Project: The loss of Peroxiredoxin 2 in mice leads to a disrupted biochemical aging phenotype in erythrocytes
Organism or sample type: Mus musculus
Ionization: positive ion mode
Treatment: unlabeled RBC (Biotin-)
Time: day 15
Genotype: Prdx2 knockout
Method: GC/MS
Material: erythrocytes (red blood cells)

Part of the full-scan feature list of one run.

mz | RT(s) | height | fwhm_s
144.2 | 268 | 1.0e5 | 1
63.1 | 268 | 1.0e5 | 1
143.6 | 268 | 9.3e4 | 1
81.0 | 268 | 7.8e4 | 1
178.2 | 268 | 7.4e4 | 1
68.1 | 268 | 6.5e4 | 2
61.2 | 268 | 6.4e4 | 2
131.1 | 268 | 2.0e5 | 1
190.3 | 268 | 2.0e5 | 2
189.2 | 268 | 1.9e5 | 2
194.0 | 268 | 1.6e5 | 2
101.0 | 268 | 1.6e5 | 1
271.3 | 268 | 1.3e5 | 1
55.1 | 268 | 1.3e5 | 2
286.3 | 268 | 1.2e5 | 1
57.1 | 268 | 1.2e5 | 1
69.8 | 268 | 1.2e5 | 2
84.1 | 268 | 1.2e5 | 2
187.4 | 268 | 1.2e5 | 1
180.2 | 268 | 1.0e5 | 1
87.1 | 268 | 1.0e5 | 1
287.3 | 268 | 9.9e4 | 1
99.1 | 268 | 9.8e4 | 1
107.0 | 268 | 9.7e4 | 1
117.1 | 268 | 9.4e4 | 1
132.1 | 268 | 8.6e4 | 1
119.2 | 268 | 7.6e4 | 2
60.9 | 268 | 6.5e4 | 1
152.2 | 268 | 6.4e4 | 1
186.6 | 268 | 6.4e4 | 2
88.2 | 268 | 6.4e4 | 2
225.1 | 268 | 2.8e5 | 2
318.1 | 268 | 2.4e5 | 2
150.9 | 268 | 1.3e5 | 1
150.1 | 268 | 6.7e4 | 1
85.2 | 268 | 6.5e4 | 2
224.3 | 269 | 8.6e4 | 1
51.9 | 269 | 7.9e4 | 2
170.1 | 270 | 1.1e5 | 1
206.5 | 270 | 1.7e5 | 2
146.7 | 270 | 3.0e5 | 2
65.9 | 270 | 8.8e4 | 1
281.1 | 271 | 1.6e5 | 4
267.1 | 275 | 7.4e4 | 2
148.0 | 275 | 8.2e4 | 2
55.1 | 275 | 6.4e4 | 4
282.2 | 276 | 6.5e4 | 2
58.1 | 276 | 1.4e5 | 2
132.5 | 276 | 7.5e4 | 1
131.1 | 277 | 1.3e5 | 1
71.2 | 277 | 1.2e5 | 1
59.1 | 277 | 1.1e5 | 2
189.2 | 277 | 1.1e5 | 1
116.9 | 277 | 7.6e4 | 2
115.0 | 277 | 6.5e4 | 1
146.3 | 277 | 2.4e5 | 1
96.1 | 277 | 9.0e4 | 1
133.0 | 277 | 8.8e4 | 2
52.2 | 277 | 8.8e4 | 2
206.0 | 278 | 6.3e4 | 1
78.1 | 278 | 6.8e4 | 1
117.2 | 278 | 6.5e4 | 1
163.2 | 279 | 2.3e5 | 1
190.0 | 279 | 1.3e5 | 2
191.1 | 279 | 1.2e5 | 3
70.1 | 279 | 1.1e5 | 2
89.1 | 279 | 7.7e4 | 2
133.1 | 279 | 1.4e5 | 2
278.2 | 279 | 1.3e5 | 1
206.7 | 280 | 1.8e5 | 2
96.2 | 281 | 8.1e4 | 3
208.1 | 281 | 1.5e5 | 7
281.2 | 281 | 1.2e5 | 2
101.2 | 282 | 1.9e5 | 1
102.3 | 282 | 7.5e4 | 1
103.1 | 282 | 7.4e4 | 1
56.1 | 282 | 3.1e5 | 1
69.1 | 282 | 3.0e5 | 1
203.3 | 282 | 2.7e5 | 1
59.1 | 282 | 2.6e5 | 1
142.3 | 282 | 2.5e5 | 1
57.1 | 282 | 1.5e5 | 1
116.0 | 282 | 1.3e5 | 2
86.9 | 282 | 1.1e5 | 1
141.4 | 282 | 1.0e5 | 1
118.1 | 282 | 6.7e4 | 1
145.6 | 282 | 7.6e4 | 2
190.7 | 284 | 7.5e4 | 1
125.2 | 284 | 2.5e5 | 1
134.1 | 284 | 2.4e5 | 2
91.0 | 284 | 2.2e5 | 1
254.1 | 284 | 2.1e5 | 1
112.0 | 284 | 1.8e5 | 2
102.1 | 284 | 1.6e5 | 1
210.3 | 284 | 1.6e5 | 3
106.0 | 284 | 1.4e5 | 3
141.2 | 284 | 1.4e5 | 1
159.9 | 284 | 1.2e5 | 2
183.1 | 284 | 1.1e5 | 1
209.1 | 284 | 1.1e5 | 2
165.3 | 284 | 1.1e5 | 1
253.2 | 284 | 1.0e5 | 2
268.3 | 284 | 1.0e5 | 2
92.2 | 284 | 8.8e4 | 2
177.3 | 284 | 8.8e4 | 1
173.3 | 284 | 7.4e4 | 2
106.2 | 285 | 3.1e5 | 2
185.1 | 285 | 3.0e5 | 1
241.2 | 285 | 2.9e5 | 2
90.1 | 285 | 2.9e5 | 1
96.2 | 285 | 2.5e5 | 2
111.1 | 285 | 2.4e5 | 2
52.0 | 285 | 2.2e5 | 1
80.1 | 285 | 2.2e5 | 1
133.1 | 285 | 2.1e5 | 3
193.1 | 285 | 1.9e5 | 2
103.1 | 285 | 1.9e5 | 1
67.1 | 285 | 1.9e5 | 1
108.1 | 285 | 1.9e5 | 2
101.1 | 285 | 1.8e5 | 2
89.1 | 285 | 1.7e5 | 1
109.1 | 285 | 1.6e5 | 2
184.0 | 285 | 1.5e5 | 1
93.9 | 285 | 1.4e5 | 2
174.1 | 285 | 1.4e5 | 1
110.1 | 285 | 1.4e5 | 1
105.1 | 285 | 1.4e5 | 1
181.1 | 285 | 1.3e5 | 1
167.9 | 285 | 1.3e5 | 2
180.2 | 285 | 1.1e5 | 2
65.0 | 285 | 1.1e5 | 2
186.2 | 285 | 1.0e5 | 2
266.9 | 285 | 9.0e4 | 3
95.1 | 285 | 8.4e4 | 2
93.0 | 285 | 8.0e4 | 2
123.0 | 285 | 7.8e4 | 2
250.9 | 285 | 6.8e4 | 1
179.1 | 285 | 6.3e4 | 1
66.1 | 285 | 2.7e5 | 2
168.6 | 285 | 2.4e5 | 2
193.9 | 285 | 1.6e5 | 2
152.1 | 285 | 6.3e4 | 1
146.1 | 285 | 1.7e5 | 2
218.0 | 285 | 1.1e5 | 2
218.2 | 286 | 1.4e5 | 2
191.2 | 286 | 1.4e5 | 3
102.7 | 286 | 1.0e5 | 1
189.2 | 286 | 7.5e4 | 2
94.3 | 286 | 8.3e4 | 1
206.4 | 286 | 7.0e4 | 2
163.1 | 286 | 1.5e5 | 1
282.1 | 286 | 7.2e4 | 4
167.1 | 286 | 6.6e4 | 1
95.9 | 287 | 2.2e5 | 2
68.1 | 287 | 2.1e5 | 1
191.9 | 287 | 1.0e5 | 2
99.4 | 287 | 7.2e4 | 2
96.3 | 287 | 1.2e5 | 1
149.3 | 288 | 9.4e4 | 3
208.1 | 288 | 1.7e5 | 11
51.1 | 289 | 8.2e4 | 1
209.2 | 290 | 1.1e5 | 5
86.0 | 291 | 2.4e5 | 2
187.8 | 291 | 9.9e4 | 2
311.2 | 291 | 7.0e4 | 2
265.1 | 291 | 6.5e4 | 2
91.0 | 292 | 2.9e5 | 1
89.1 | 292 | 2.6e5 | 1
54.2 | 292 | 2.5e5 | 1
57.1 | 292 | 2.3e5 | 1
61.1 | 292 | 2.2e5 | 1
76.0 | 292 | 1.9e5 | 2
66.1 | 292 | 1.8e5 | 1
79.2 | 292 | 1.5e5 | 1
58.2 | 292 | 1.4e5 | 1
107.2 | 292 | 1.0e5 | 1
97.2 | 292 | 9.1e4 | 1
84.1 | 292 | 8.5e4 | 2
53.1 | 292 | 8.3e4 | 2
60.1 | 292 | 7.2e4 | 1
90.1 | 292 | 6.6e4 | 1
80.1 | 292 | 9.2e4 | 2
149.1 | 293 | 7.2e4 | 2
74.1 | 293 | 2.9e5 | 1
59.1 | 293 | 2.4e5 | 1
142.5 | 293 | 2.0e5 | 1
203.3 | 293 | 1.9e5 | 1
116.1 | 293 | 1.2e5 | 1
206.3 | 293 | 1.1e5 | 2
87.1 | 293 | 8.9e4 | 1
187.6 | 293 | 8.0e4 | 2
100.8 | 293 | 6.6e4 | 2
56.1 | 294 | 2.8e5 | 2
141.9 | 294 | 1.5e5 | 1
71.2 | 294 | 1.1e5 | 2
141.0 | 294 | 7.9e4 | 1
54.1 | 294 | 6.2e4 | 1
167.1 | 294 | 1.5e5 | 1
116.9 | 295 | 7.6e4 | 2
66.0 | 295 | 2.9e5 | 1
281.1 | 295 | 1.4e5 | 9
94.6 | 295 | 7.9e4 | 1
59.1 | 296 | 3.1e5 | 2
58.1 | 296 | 2.1e5 | 2
86.1 | 296 | 1.8e5 | 1
80.6 | 296 | 1.8e5 | 2
131.2 | 296 | 1.7e5 | 1
133.1 | 296 | 1.5e5 | 2
205.2 | 296 | 1.5e5 | 2
87.1 | 296 | 1.2e5 | 1
177.2 | 296 | 9.6e4 | 1
132.1 | 296 | 8.5e4 | 2
71.0 | 296 | 7.7e4 | 2
265.1 | 296 | 7.2e4 | 1
117.2 | 296 | 7.2e4 | 2
61.1 | 296 | 6.6e4 | 1
60.1 | 296 | 6.5e4 | 2
100.1 | 296 | 1.3e5 | 2
191.3 | 296 | 1.1e5 | 2
251.0 | 296 | 6.8e4 | 3
84.1 | 296 | 6.8e4 | 3
115.1 | 297 | 8.3e4 | 2
341.3 | 297 | 6.8e4 | 2
187.8 | 297 | 9.0e4 | 1
209.1 | 298 | 8.9e4 | 4
280.8 | 299 | 9.0e4 | 3
66.1 | 299 | 7.5e4 | 2
267.3 | 300 | 7.9e4 | 1
82.1 | 300 | 8.0e4 | 1
96.1 | 300 | 6.9e4 | 1
355.1 | 301 | 7.1e4 | 1
70.1 | 301 | 9.5e4 | 3
119.1 | 301 | 7.0e4 | 3
131.1 | 301 | 8.7e4 | 4
87.2 | 301 | 7.0e4 | 1
117.2 | 301 | 6.5e4 | 2
72.2 | 301 | 3.1e5 | 4
59.1 | 301 | 1.7e5 | 2
144.2 | 301 | 1.5e5 | 1
56.1 | 301 | 1.1e5 | 3
66.1 | 302 | 6.6e4 | 4
193.1 | 302 | 1.0e5 | 2
74.1 | 302 | 2.4e5 | 3
146.3 | 302 | 1.2e5 | 3
251.0 | 302 | 6.5e4 | 2
89.2 | 303 | 8.1e4 | 1
216.3 | 303 | 7.4e4 | 1
206.0 | 303 | 9.2e4 | 3
96.2 | 304 | 9.6e4 | 1
120.1 | 304 | 7.5e4 | 4
97.2 | 305 | 8.2e4 | 2
170.1 | 305 | 8.0e4 | 2
208.4 | 305 | 7.4e4 | 2
70.1 | 305 | 1.1e5 | 2
102.1 | 305 | 9.0e4 | 1
206.1 | 305 | 7.5e4 | 2
59.1 | 305 | 2.6e5 | 2
100.1 | 305 | 2.2e5 | 1
115.2 | 305 | 1.2e5 | 1
156.5 | 305 | 9.4e4 | 2
185.6 | 305 | 8.3e4 | 1
201.3 | 305 | 7.6e4 | 1
142.3 | 305 | 7.5e4 | 1
101.1 | 305 | 6.9e4 | 1
71.2 | 305 | 6.6e4 | 4
55.0 | 305 | 6.3e4 | 2
56.1 | 306 | 1.2e5 | 3
57.1 | 306 | 7.6e4 | 3
192.2 | 306 | 1.9e5 | 1
242.1 | 306 | 9.0e4 | 2
85.0 | 306 | 7.2e4 | 2
84.1 | 306 | 6.9e4 | 3
58.1 | 306 | 1.7e5 | 2
133.2 | 306 | 7.6e4 | 6
216.1 | 307 | 1.3e5 | 1
146.2 | 307 | 1.3e5 | 3
148.9 | 307 | 8.7e4 | 2
114.0 | 307 | 8.4e4 | 1
132.2 | 307 | 7.3e4 | 2
267.0 | 308 | 1.7e5 | 1
355.0 | 308 | 8.7e4 | 1
193.2 | 308 | 7.6e4 | 1
148.1 | 308 | 2.0e5 | 3
190.1 | 308 | 8.2e4 | 2
280.7 | 308 | 8.1e4 | 3
204.2 | 308 | 7.2e4 | 1
205.8 | 309 | 6.3e4 | 1
206.3 | 309 | 6.3e4 | 3
221.2 | 310 | 8.2e4 | 1
96.1 | 310 | 8.0e4 | 1
195.2 | 310 | 6.8e4 | 1
209.1 | 310 | 1.1e5 | 3
145.6 | 312 | 7.1e4 | 2
205.6 | 312 | 6.6e4 | 2
86.1 | 312 | 8.4e4 | 1
170.3 | 313 | 6.6e4 | 2
187.8 | 313 | 7.1e4 | 2
193.1 | 313 | 8.1e4 | 2
242.2 | 313 | 1.9e5 | 1
100.1 | 313 | 1.6e5 | 1
192.2 | 314 | 2.6e5 | 2
280.7 | 315 | 9.2e4 | 3
146.6 | 315 | 1.7e5 | 1
130.5 | 315 | 6.5e4 | 1
117.0 | 315 | 9.0e4 | 2
206.2 | 315 | 8.0e4 | 5
131.1 | 317 | 8.6e4 | 4
179.0 | 317 | 9.2e4 | 1
209.2 | 317 | 7.9e4 | 3
205.8 | 318 | 6.5e4 | 2
195.3 | 318 | 6.4e4 | 2
196.2 | 318 | 2.8e5 | 1
70.1 | 318 | 1.3e5 | 3
68.1 | 318 | 1.1e5 | 2
188.3 | 318 | 9.2e4 | 2
120.1 | 318 | 8.2e4 | 1
82.1 | 318 | 7.9e4 | 2
198.2 | 318 | 7.2e4 | 2
100.1 | 318 | 7.6e4 | 1
190.7 | 319 | 1.2e5 | 2
188.1 | 319 | 2.1e5 | 1
133.1 | 319 | 1.2e5 | 2
216.3 | 319 | 8.7e4 | 1
145.2 | 319 | 8.6e4 | 2
86.1 | 319 | 8.1e4 | 2
63.2 | 319 | 7.1e4 | 2
189.2 | 319 | 6.7e4 | 1
90.1 | 319 | 3.1e5 | 1
105.1 | 319 | 2.4e5 | 1
78.1 | 319 | 1.9e5 | 1
74.1 | 319 | 1.7e5 | 3
59.1 | 319 | 1.3e5 | 1
89.0 | 319 | 1.2e5 | 1
145.8 | 319 | 1.0e5 | 1
115.1 | 319 | 9.4e4 | 2
206.3 | 319 | 8.5e4 | 1
66.0 | 319 | 7.9e4 | 2
55.1 | 319 | 7.8e4 | 2
216.0 | 319 | 7.7e4 | 1
79.3 | 319 | 7.3e4 | 2
64.3 | 319 | 6.8e4 | 1
114.2 | 319 | 6.3e4 | 2
51.1 | 320 | 1.6e5 | 1
57.1 | 320 | 1.4e5 | 1
103.2 | 320 | 8.5e4 | 2
120.2 | 320 | 7.5e4 | 2
79.0 | 320 | 7.5e4 | 2
52.1 | 320 | 6.7e4 | 1
119.2 | 320 | 6.5e4 | 2
267.1 | 320 | 1.0e5 | 1
100.0 | 322 | 7.6e4 | 1
188.2 | 322 | 2.0e5 | 1
71.2 | 322 | 7.2e4 | 3
144.3 | 323 | 1.7e5 | 1
202.2 | 323 | 8.0e4 | 1
145.2 | 323 | 7.3e4 | 1
96.1 | 323 | 7.9e4 | 3
66.1 | 323 | 7.1e4 | 1
211.2 | 324 | 1.0e5 | 2
163.2 | 324 | 6.2e4 | 2
210.9 | 324 | 6.3e4 | 2
159.2 | 325 | 1.5e5 | 1
261.3 | 325 | 1.2e5 | 1
158.5 | 325 | 8.3e4 | 2
337.2 | 325 | 1.9e5 | 1
206.3 | 325 | 1.8e5 | 2
144.1 | 325 | 1.8e5 | 1
146.1 | 325 | 1.8e5 | 2
338.2 | 325 | 1.2e5 | 1
116.1 | 325 | 1.1e5 | 2
149.1 | 325 | 1.1e5 | 1
102.1 | 325 | 1.0e5 | 2
158.1 | 325 | 8.9e4 | 1
115.1 | 325 | 8.5e4 | 2
167.5 | 325 | 8.3e4 | 1
103.0 | 325 | 7.5e4 | 1
120.1 | 325 | 7.5e4 | 4
190.2 | 325 | 7.2e4 | 1
117.1 | 325 | 6.8e4 | 1
276.2 | 325 | 6.7e4 | 1
339.1 | 325 | 6.6e4 | 1
295.3 | 325 | 6.6e4 | 2
233.1 | 325 | 6.5e4 | 1
298.2 | 325 | 6.4e4 | 1
226.1 | 326 | 2.9e5 | 1
224.4 | 326 | 2.7e5 | 1
191.1 | 326 | 2.5e5 | 1
219.9 | 326 | 2.3e5 | 1
209.2 | 326 | 2.1e5 | 1
232.1 | 326 | 2.0e5 | 1
133.1 | 326 | 2.0e5 | 1
168.1 | 326 | 2.0e5 | 1
189.0 | 326 | 1.9e5 | 1
155.1 | 326 | 1.9e5 | 1
100.1 | 326 | 1.8e5 | 1
130.2 | 326 | 1.7e5 | 1
193.1 | 326 | 1.6e5 | 1
59.1 | 326 | 1.4e5 | 1
219.3 | 326 | 1.4e5 | 2
145.1 | 326 | 1.3e5 | 1
